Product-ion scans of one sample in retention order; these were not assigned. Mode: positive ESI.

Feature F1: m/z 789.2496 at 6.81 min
86.0978 | 2; 125.0002 | 6; 184.0732 | 100; 185.0759 | 29; 186.0770 | 11; 786.1021 | 5; 787.5986 | 2

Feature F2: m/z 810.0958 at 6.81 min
86.0976 | 2; 124.9993 | 4; 184.0733 | 100; 750.5088 | 1; 791.6409 | 3; 807.0773 | 1; 807.1059 | 1; 808.0481 | 3; 808.0873 | 2

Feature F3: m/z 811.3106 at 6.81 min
86.0977 | 2; 125.0001 | 5; 184.0734 | 100; 185.0760 | 6; 808.0380 | 3; 809.0281 | 2

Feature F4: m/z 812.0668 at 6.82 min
86.0981 | 2; 125.0002 | 5; 184.0738 | 100; 185.0765 | 17; 809.0276 | 4

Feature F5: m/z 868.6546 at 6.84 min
184.0732 | 16; 808.5765 | 2; 810.6011 | 100; 810.6625 | 2

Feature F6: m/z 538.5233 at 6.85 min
147.0652 | 22; 221.0818 | 9; 264.2696 | 34; 281.0511 | 70; 282.0527 | 32; 283.0489 | 100; 326.9691 | 15; 327.9643 | 18; 328.9626 | 27; 343.0152 | 16; 417.0346 | 37; 505.1057 | 67; 520.5070 | 44; 521.1391 | 47

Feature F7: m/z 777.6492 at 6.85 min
184.0731 | 50; 185.0755 | 7; 361.2756 | 7; 362.2755 | 6; 387.2884 | 29; 388.2899 | 37; 388.3170 | 5; 390.2804 | 11; 391.2775 | 10; 391.2982 | 9; 635.5465 | 7; 636.5428 | 40; 759.5483 | 7; 777.6447 | 100

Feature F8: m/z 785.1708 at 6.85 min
124.9964 | 2; 125.0043 | 3; 184.0739 | 100; 185.0774 | 10

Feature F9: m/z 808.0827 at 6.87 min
184.0740 | 49; 185.0746 | 13; 213.1658 | 5; 625.5089 | 11; 651.5077 | 14; 651.5383 | 100; 651.5731 | 3; 749.5052 | 9; 786.5895 | 35; 787.5957 | 14; 787.6211 | 16; 808.0708 | 10; 808.0917 | 13

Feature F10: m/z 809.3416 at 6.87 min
146.9814 | 2; 184.0726 | 100; 603.5414 | 3; 625.5225 | 9; 626.5244 | 19; 749.5115 | 12; 750.5159 | 23; 787.5963 | 9; 789.6094 | 3; 807.0958 | 9

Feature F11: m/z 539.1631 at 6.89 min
147.0648 | 5; 148.0658 | 7; 281.0505 | 12; 282.0541 | 25; 283.0495 | 38; 284.0500 | 27; 327.9675 | 6; 328.9676 | 7; 417.0363 | 12; 418.0330 | 18; 506.1056 | 38; 522.1349 | 29; 537.4697 | 6; 539.1632 | 100

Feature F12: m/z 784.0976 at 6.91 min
86.0980 | 2; 125.0007 | 3; 184.0731 | 100; 185.0774 | 6; 784.1011 | 7

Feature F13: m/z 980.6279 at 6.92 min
184.0730 | 11; 784.1155 | 1; 786.5995 | 100; 980.6277 | 22

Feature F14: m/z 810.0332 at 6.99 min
86.0989 | 2; 125.0009 | 3; 184.0729 | 100; 626.5226 | 4; 627.5399 | 1; 653.5309 | 2; 653.5613 | 6; 735.5510 | 2; 750.5103 | 2; 750.5424 | 3; 791.6458 | 10; 807.0626 | 3

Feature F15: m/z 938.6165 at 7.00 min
184.0735 | 14; 195.0345 | 2; 603.5308 | 5; 603.5601 | 3; 744.5895 | 100; 878.5884 | 1; 896.6489 | 1; 938.6076 | 39

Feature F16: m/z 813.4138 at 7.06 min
125.0007 | 4; 184.0738 | 100; 185.0761 | 11; 810.0734 | 2

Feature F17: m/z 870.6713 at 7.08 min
184.0733 | 17; 812.6167 | 100

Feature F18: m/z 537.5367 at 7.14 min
109.0973 | 4; 253.2725 | 9; 264.2674 | 18; 265.2708 | 32; 266.2755 | 35; 266.3020 | 4; 267.2776 | 8; 282.0604 | 4; 283.2841 | 5; 284.2819 | 10; 285.2899 | 4; 507.5312 | 5; 519.5220 | 4; 537.5351 | 100

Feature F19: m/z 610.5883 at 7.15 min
59.0630 | 33; 264.2636 | 9; 283.2545 | 1; 312.2578 | 3; 369.3361 | 3; 534.5406 | 13; 610.5911 | 100

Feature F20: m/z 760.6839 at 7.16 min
86.0981 | 1; 124.9997 | 3; 184.0732 | 100; 185.0758 | 22; 742.6300 | 6; 758.2307 | 4

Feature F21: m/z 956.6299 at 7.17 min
184.0718 | 14; 762.5991 | 100; 762.7299 | 1; 956.6256 | 18

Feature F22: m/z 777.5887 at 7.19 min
184.0739 | 2; 294.3147 | 5; 307.2988 | 3; 308.3067 | 3; 385.2734 | 81; 386.2779 | 100; 392.2926 | 41; 393.2960 | 37; 508.2845 | 5; 509.2842 | 5; 635.5353 | 3; 636.5418 | 35; 759.5494 | 8; 775.0872 | 3

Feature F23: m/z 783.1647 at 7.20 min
184.0752 | 100; 185.0724 | 14; 294.3165 | 24; 385.2816 | 49; 598.5639 | 35; 599.5494 | 43; 599.5738 | 26; 723.5532 | 48; 760.6434 | 39; 781.6252 | 10

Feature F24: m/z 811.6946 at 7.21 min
86.0989 | 2; 125.0008 | 5; 184.0744 | 100; 628.5361 | 1; 752.5263 | 2; 793.6570 | 11; 809.0903 | 9

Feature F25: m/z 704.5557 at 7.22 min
71.0899 | 2; 184.0741 | 17; 185.0754 | 1; 223.0498 | 1; 279.1180 | 8; 335.1831 | 2; 339.2746 | 2; 340.3043 | 1; 341.2847 | 2; 561.7562 | 2; 563.5411 | 82; 563.5915 | 1; 704.5641 | 100

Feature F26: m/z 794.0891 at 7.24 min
86.0963 | 1; 125.0015 | 13; 166.0648 | 1; 184.0732 | 100; 185.0788 | 3; 185.8953 | 2; 186.0717 | 3; 187.0790 | 3; 189.0764 | 2; 504.3471 | 9; 506.3549 | 7; 524.3617 | 3; 605.5882 | 5; 788.6109 | 85

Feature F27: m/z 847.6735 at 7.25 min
125.0002 | 3; 184.0737 | 100; 185.0764 | 10; 527.3324 | 2; 788.6122 | 6; 789.6190 | 67

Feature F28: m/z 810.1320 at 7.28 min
125.0029 | 4; 184.0740 | 100; 185.0777 | 14; 186.0779 | 7; 616.1768 | 11; 626.5854 | 4; 750.5660 | 21; 774.5686 | 4; 790.6060 | 8; 790.6392 | 8; 807.6083 | 4; 808.5887 | 6; 808.6228 | 8; 810.1423 | 16

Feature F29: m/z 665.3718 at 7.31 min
177.0897 | 5; 215.1436 | 9; 223.0530 | 3; 271.2066 | 10; 279.1152 | 10; 335.1753 | 11; 511.2059 | 5; 549.2475 | 5; 549.2706 | 3; 567.2572 | 17; 587.0440 | 3; 605.3181 | 100; 623.3310 | 12; 665.3663 | 6

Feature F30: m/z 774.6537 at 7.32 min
125.0009 | 1; 184.0735 | 33; 185.0765 | 5; 186.0785 | 1; 361.2754 | 1; 392.2958 | 1; 633.5157 | 1; 731.4971 | 2; 756.6459 | 1; 772.1939 | 1; 774.6484 | 100

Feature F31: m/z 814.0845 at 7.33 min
86.0977 | 2; 125.0011 | 4; 184.0734 | 100; 185.0768 | 26; 186.0776 | 7; 795.6609 | 5; 811.0965 | 2; 814.0927 | 1

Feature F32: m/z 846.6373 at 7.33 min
125.0003 | 1; 184.0733 | 27; 787.5700 | 1; 788.6157 | 19; 814.6349 | 2; 843.9698 | 1; 846.6361 | 100

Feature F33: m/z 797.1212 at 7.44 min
124.9997 | 3; 184.0732 | 64; 603.0318 | 29; 612.5646 | 4; 613.5693 | 51; 613.5897 | 15; 736.5339 | 9; 737.5670 | 100; 767.5894 | 3; 797.1307 | 25

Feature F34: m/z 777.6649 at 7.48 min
125.0068 | 1; 184.0737 | 35; 185.0767 | 10; 186.0776 | 9; 187.0859 | 2; 198.0911 | 2; 385.2716 | 3; 386.2810 | 3; 393.2961 | 2; 610.2919 | 2; 636.5510 | 1; 734.5212 | 7; 775.1802 | 4; 777.6660 | 100

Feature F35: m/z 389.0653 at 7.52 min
116.9685 | 35; 134.9781 | 4; 152.9890 | 3; 195.0355 | 100; 329.0085 | 3; 371.0552 | 17; 389.0646 | 6

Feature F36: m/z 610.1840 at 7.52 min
73.0488 | 2; 147.0654 | 3; 221.0844 | 10; 266.9989 | 10; 281.0517 | 12; 326.9648 | 3; 353.9527 | 1; 355.0695 | 60; 371.1018 | 2; 400.9849 | 6; 415.0368 | 5; 489.0522 | 2; 577.1237 | 2; 610.1840 | 100

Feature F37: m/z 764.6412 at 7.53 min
184.0735 | 13; 185.0782 | 6; 250.2532 | 4; 253.2670 | 3; 262.2546 | 19; 264.2688 | 4; 355.0706 | 4; 400.9908 | 4; 572.5831 | 2; 579.5316 | 100; 584.5714 | 5; 586.5895 | 5; 602.5931 | 4; 602.6057 | 2

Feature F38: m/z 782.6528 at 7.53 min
184.0729 | 100; 250.2522 | 3; 262.2551 | 17; 584.5720 | 9; 599.4912 | 4; 599.5112 | 5; 602.5869 | 39; 641.5759 | 18; 723.4924 | 9; 764.6361 | 99; 780.1055 | 7

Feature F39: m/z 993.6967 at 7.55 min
184.0732 | 14; 797.1246 | 1; 799.6657 | 100; 993.6937 | 21

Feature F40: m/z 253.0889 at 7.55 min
59.0642 | 42; 88.9377 | 3; 90.9150 | 1; 114.9542 | 4; 116.9691 | 74; 134.9786 | 7; 152.9872 | 6; 170.0907 | 1; 195.0366 | 100

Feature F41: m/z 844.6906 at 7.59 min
182.1892 | 6; 184.0738 | 35; 185.0776 | 5; 646.6127 | 4; 661.5536 | 13; 664.6323 | 10; 682.6346 | 19; 685.4226 | 2; 686.4438 | 7; 741.5280 | 3; 785.5479 | 40; 786.6064 | 100; 826.6680 | 4; 844.6951 | 78

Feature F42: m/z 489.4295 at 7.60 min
69.0735 | 3; 83.0865 | 2; 137.0992 | 5; 165.0938 | 37; 169.0851 | 4; 177.0907 | 4; 205.1161 | 16; 401.3373 | 4; 429.3720 | 94; 430.3787 | 12; 430.3991 | 2; 431.3809 | 9; 447.3814 | 100; 489.4272 | 69

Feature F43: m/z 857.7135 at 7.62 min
116.9678 | 7; 184.0740 | 10; 195.0359 | 100; 754.5593 | 2; 792.5723 | 1; 799.6632 | 33; 857.7108 | 21

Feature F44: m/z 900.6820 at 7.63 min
86.0970 | 1; 184.0736 | 16; 237.0825 | 1; 602.3663 | 1; 842.6588 | 1; 897.7996 | 2; 900.6801 | 100

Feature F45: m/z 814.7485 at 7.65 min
86.0987 | 2; 125.0003 | 6; 184.0741 | 100; 184.8550 | 1; 185.0764 | 34; 796.6761 | 14; 812.1018 | 12

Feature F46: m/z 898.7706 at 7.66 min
86.0995 | 7; 184.0728 | 41; 198.0882 | 5; 827.6752 | 4; 827.7036 | 6; 838.6189 | 3; 839.5782 | 5; 895.9081 | 2; 898.7703 | 100

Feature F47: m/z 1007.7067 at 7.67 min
184.0733 | 14; 813.6818 | 100; 1007.7142 | 21

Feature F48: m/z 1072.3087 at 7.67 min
266.9997 | 4; 281.0508 | 9; 341.0193 | 6; 355.0697 | 21; 371.1022 | 13; 371.1137 | 5; 429.0900 | 10; 445.1182 | 17; 503.1131 | 5; 519.1363 | 6; 799.1945 | 3; 813.6769 | 11; 1037.2671 | 4; 1072.3091 | 100

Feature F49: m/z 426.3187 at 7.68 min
86.0964 | 3; 96.0849 | 4; 104.1094 | 2; 118.9225 | 7; 136.9311 | 6; 162.9471 | 24; 184.0778 | 9; 222.0188 | 20; 262.2536 | 3; 264.2697 | 22; 409.2797 | 2; 411.3355 | 4; 417.3149 | 31; 426.3233 | 100

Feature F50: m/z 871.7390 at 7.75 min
184.0735 | 22; 688.5723 | 2; 795.6755 | 2; 809.6470 | 1; 811.0865 | 1; 811.5559 | 1; 811.6660 | 1; 812.5618 | 13; 813.6830 | 100; 871.7297 | 14

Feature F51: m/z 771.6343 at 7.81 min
184.0740 | 8; 185.0788 | 2; 264.2634 | 2; 390.3717 | 1; 610.7102 | 1; 612.6097 | 34; 630.6174 | 77; 630.6852 | 1; 710.5734 | 6; 753.6174 | 5; 769.1917 | 2; 771.6313 | 100

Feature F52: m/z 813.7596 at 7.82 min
86.0987 | 2; 125.0004 | 6; 166.0630 | 1; 184.0742 | 100; 184.8554 | 2; 612.6057 | 1; 736.5992 | 1; 795.6732 | 14; 811.1041 | 12

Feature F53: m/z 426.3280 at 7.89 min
118.9196 | 21; 147.1193 | 12; 162.9489 | 100; 222.0186 | 85; 225.2525 | 29; 227.1006 | 25; 262.2508 | 88; 417.3152 | 90

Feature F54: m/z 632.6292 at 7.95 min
250.2561 | 9; 252.2665 | 4; 264.2711 | 46; 282.2768 | 10; 596.5781 | 4; 614.5720 | 3; 614.5936 | 9; 614.6296 | 16; 632.6266 | 100

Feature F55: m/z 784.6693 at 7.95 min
184.0729 | 65; 185.0761 | 5; 219.1728 | 6; 236.2364 | 12; 264.2678 | 19; 363.2795 | 5; 574.6030 | 3; 586.5847 | 14; 604.6024 | 52; 622.6099 | 6; 643.5975 | 23; 764.2136 | 5; 766.6538 | 100; 784.6722 | 60

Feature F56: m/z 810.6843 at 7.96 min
184.0731 | 56; 262.2515 | 6; 264.2676 | 22; 612.6119 | 11; 614.6270 | 3; 627.5201 | 3; 627.5917 | 4; 630.6205 | 39; 648.6299 | 6; 669.6158 | 3; 751.5451 | 4; 751.5819 | 7; 792.6694 | 100; 808.0966 | 3

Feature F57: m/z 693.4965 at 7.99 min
177.1662 | 1; 295.1954 | 10; 313.2713 | 2; 321.2078 | 34; 339.2199 | 2; 339.3016 | 5; 377.2309 | 8; 633.4742 | 59; 693.4962 | 100

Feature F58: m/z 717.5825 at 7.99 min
162.9471 | 1; 313.2791 | 5; 321.2092 | 2; 339.2939 | 6; 339.3127 | 2; 410.0457 | 1; 411.3159 | 5; 420.3311 | 2; 504.2635 | 2; 610.2471 | 1; 657.4445 | 11; 717.5826 | 100

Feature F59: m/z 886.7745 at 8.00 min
86.0984 | 5; 184.0720 | 4; 185.0790 | 1; 198.0917 | 2; 703.5932 | 5; 764.5941 | 1; 815.7089 | 5; 824.6890 | 1; 827.5875 | 15; 828.6638 | 4; 828.6871 | 2; 852.6799 | 1; 883.9381 | 1; 886.7736 | 100

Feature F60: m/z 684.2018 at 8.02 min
147.0650 | 2; 207.0318 | 3; 221.0843 | 6; 266.9993 | 3; 281.0521 | 3; 295.1042 | 1; 324.9853 | 1; 341.0174 | 20; 355.0701 | 14; 400.9830 | 3; 429.0874 | 30; 489.0549 | 1; 651.1372 | 2; 684.2032 | 100

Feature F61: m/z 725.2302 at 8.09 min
59.0660 | 7; 324.9216 | 3; 427.0108 | 13; 448.9857 | 19; 530.9999 | 3; 603.0208 | 19; 603.0459 | 15; 621.0332 | 21; 621.0540 | 3; 627.8677 | 6; 642.9439 | 3; 642.9993 | 5; 643.0190 | 2; 664.9996 | 100

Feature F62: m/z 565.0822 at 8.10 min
116.9677 | 4; 184.8544 | 1; 195.0349 | 26; 252.9543 | 2; 268.9498 | 3; 310.9952 | 8; 329.0095 | 16; 353.0485 | 4; 370.9386 | 1; 371.0544 | 100; 565.0881 | 9

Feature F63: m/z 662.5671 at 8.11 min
121.1012 | 7; 287.2415 | 28; 341.2993 | 100; 361.2762 | 47; 365.3028 | 49; 627.5411 | 67; 644.6436 | 76; 645.5267 | 25; 645.5564 | 25; 662.5718 | 90

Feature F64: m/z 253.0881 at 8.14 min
58.8871 | 2; 59.0641 | 42; 88.9390 | 4; 114.9527 | 1; 116.9685 | 72; 134.9783 | 6; 152.9859 | 1; 195.0353 | 100; 211.1395 | 2; 253.0900 | 10

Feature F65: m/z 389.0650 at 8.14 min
116.9688 | 34; 134.9789 | 4; 152.9889 | 3; 195.0360 | 100; 311.0032 | 1; 329.0018 | 2; 371.0551 | 16; 389.0645 | 5

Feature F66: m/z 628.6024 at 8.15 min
252.2671 | 1; 262.2511 | 24; 262.2765 | 7; 264.2673 | 17; 264.2944 | 1; 282.2818 | 6; 411.3455 | 1; 598.5961 | 3; 610.5889 | 12; 628.5988 | 100

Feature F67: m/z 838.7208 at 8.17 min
654.6135 | 7; 655.6177 | 52; 778.6061 | 11; 779.6123 | 100

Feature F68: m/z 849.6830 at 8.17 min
184.0733 | 6; 632.6528 | 1; 654.6045 | 3; 654.6290 | 4; 655.6185 | 29; 666.5949 | 4; 666.6274 | 3; 779.5828 | 4; 779.6055 | 21; 779.6738 | 2; 790.5637 | 2; 790.6031 | 14; 838.6859 | 12; 849.6738 | 100

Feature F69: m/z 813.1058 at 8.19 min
184.0734 | 100; 264.2686 | 27; 265.2700 | 38; 265.2764 | 11; 619.0086 | 25; 619.0234 | 8; 632.6155 | 25

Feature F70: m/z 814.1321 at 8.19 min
125.0021 | 4; 184.0727 | 100; 811.0864 | 14

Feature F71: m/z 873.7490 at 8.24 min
184.0731 | 25; 813.5964 | 2; 814.5495 | 1; 814.5798 | 4; 814.6123 | 1; 815.6287 | 2; 815.6989 | 100; 815.7601 | 2; 816.6981 | 1; 873.7512 | 13

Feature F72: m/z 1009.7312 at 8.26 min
184.0736 | 15; 815.6982 | 100; 878.6920 | 5; 1009.7272 | 25

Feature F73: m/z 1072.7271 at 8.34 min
184.0730 | 6; 878.6988 | 100; 1072.7307 | 33

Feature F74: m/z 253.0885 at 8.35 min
59.0641 | 40; 88.9395 | 3; 114.9526 | 3; 116.9687 | 76; 118.9847 | 1; 134.9796 | 6; 152.9899 | 3; 195.0353 | 100; 253.0888 | 9

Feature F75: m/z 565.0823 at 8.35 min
116.9688 | 5; 195.0361 | 27; 252.9577 | 1; 268.9501 | 3; 295.0024 | 1; 310.9967 | 6; 329.0079 | 14; 353.0444 | 4; 371.0540 | 100; 565.0828 | 8

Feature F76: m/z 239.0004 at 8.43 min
105.0358 | 11; 116.9738 | 29; 126.0904 | 4; 127.0506 | 12; 155.0438 | 7; 163.0793 | 49; 170.0771 | 26; 197.0941 | 100

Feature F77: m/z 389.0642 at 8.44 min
116.9684 | 32; 134.9787 | 5; 152.9894 | 3; 195.0361 | 100; 329.0055 | 2; 371.0536 | 16; 389.0639 | 6

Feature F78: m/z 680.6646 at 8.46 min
59.0639 | 15; 264.2664 | 2; 407.3145 | 1; 435.3376 | 3; 551.3254 | 1; 603.5263 | 1; 604.5797 | 2; 604.6045 | 1; 607.3813 | 1; 662.6501 | 2; 663.4816 | 4; 670.6116 | 10; 670.6552 | 1; 680.6637 | 100

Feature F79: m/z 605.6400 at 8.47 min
236.2368 | 34; 237.2402 | 20; 250.2516 | 12; 251.2566 | 8; 252.2687 | 12; 253.2738 | 6; 254.2462 | 4; 264.2684 | 100; 265.2722 | 91; 282.2807 | 12; 283.2815 | 12; 575.5925 | 10; 587.5966 | 45; 603.6832 | 8

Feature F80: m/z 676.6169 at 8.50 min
184.0799 | 6; 676.6157 | 100

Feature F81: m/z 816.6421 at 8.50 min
116.9685 | 4; 184.0727 | 100; 185.0771 | 10; 195.0362 | 60; 604.6031 | 4; 757.5012 | 5; 758.5491 | 2; 798.6664 | 4; 798.6933 | 3

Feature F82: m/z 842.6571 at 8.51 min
116.9683 | 3; 125.0014 | 4; 134.9776 | 2; 184.0732 | 32; 184.0939 | 2; 195.0359 | 100; 217.0160 | 5; 630.6035 | 3; 648.5615 | 3; 648.6226 | 10; 701.6417 | 5; 782.4923 | 5; 784.5977 | 2; 784.6274 | 5

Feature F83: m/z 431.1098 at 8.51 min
116.9681 | 16; 134.9800 | 5; 152.9871 | 4; 195.0358 | 61; 237.0822 | 100; 431.1072 | 7

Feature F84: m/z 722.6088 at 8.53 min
147.1179 | 4; 161.1335 | 4; 175.1518 | 3; 233.2231 | 3; 282.2858 | 4; 301.2166 | 4; 319.2274 | 8; 368.1779 | 3; 369.3514 | 78; 687.5488 | 3; 687.5800 | 3; 704.5984 | 4; 705.4968 | 4; 722.6060 | 100

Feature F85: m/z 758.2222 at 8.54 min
147.0663 | 2; 207.0315 | 2; 221.0843 | 4; 266.9977 | 1; 281.0508 | 18; 295.1016 | 1; 326.9638 | 2; 341.0175 | 8; 355.0697 | 6; 415.0367 | 6; 429.0873 | 9; 503.1063 | 13; 755.8115 | 1; 758.2210 | 100

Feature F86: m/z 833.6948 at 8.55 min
184.0728 | 12; 185.0740 | 3; 341.0107 | 3; 505.2959 | 2; 650.5162 | 6; 650.5790 | 3; 650.6061 | 6; 773.4286 | 3; 774.5189 | 10; 774.5803 | 17; 797.5638 | 3; 815.6517 | 3; 831.0222 | 2; 833.7010 | 100

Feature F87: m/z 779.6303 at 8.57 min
59.0664 | 3; 97.1199 | 2; 221.0480 | 4; 222.0437 | 3; 237.0442 | 3; 462.3022 | 5; 473.3268 | 1; 474.3297 | 15; 638.5680 | 4; 744.6180 | 38; 744.6483 | 13; 761.6403 | 4; 762.6435 | 10; 779.6302 | 100

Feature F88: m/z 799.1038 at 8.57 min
217.0174 | 42; 393.0326 | 3; 409.7523 | 2; 411.0439 | 100; 587.0500 | 20; 605.0751 | 29; 781.0800 | 9; 799.1014 | 15

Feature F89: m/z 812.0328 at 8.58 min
184.0701 | 3; 217.0213 | 2; 339.8900 | 2; 355.8788 | 1; 441.9869 | 14; 515.8943 | 2; 515.9098 | 3; 531.8942 | 2; 575.9540 | 5; 618.0042 | 100; 812.0333 | 30

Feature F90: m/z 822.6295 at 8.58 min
184.0732 | 6; 184.0912 | 1; 217.0172 | 5; 354.2853 | 1; 462.3658 | 3; 515.9043 | 1; 628.5519 | 1; 628.6014 | 23; 628.6331 | 2; 639.5825 | 1; 763.4891 | 4; 763.5672 | 5; 820.0671 | 1; 822.6352 | 100

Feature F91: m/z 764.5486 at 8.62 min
59.0639 | 2; 253.2598 | 1; 327.2898 | 1; 448.3547 | 5; 579.5347 | 100; 579.5705 | 4; 705.4825 | 3; 723.5244 | 2; 764.5433 | 72

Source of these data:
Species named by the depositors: Homo sapiens/Rattus norvegicus
Study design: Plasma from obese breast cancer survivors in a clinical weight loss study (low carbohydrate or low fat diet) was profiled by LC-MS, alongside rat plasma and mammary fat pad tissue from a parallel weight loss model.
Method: QTOF positive mode
Data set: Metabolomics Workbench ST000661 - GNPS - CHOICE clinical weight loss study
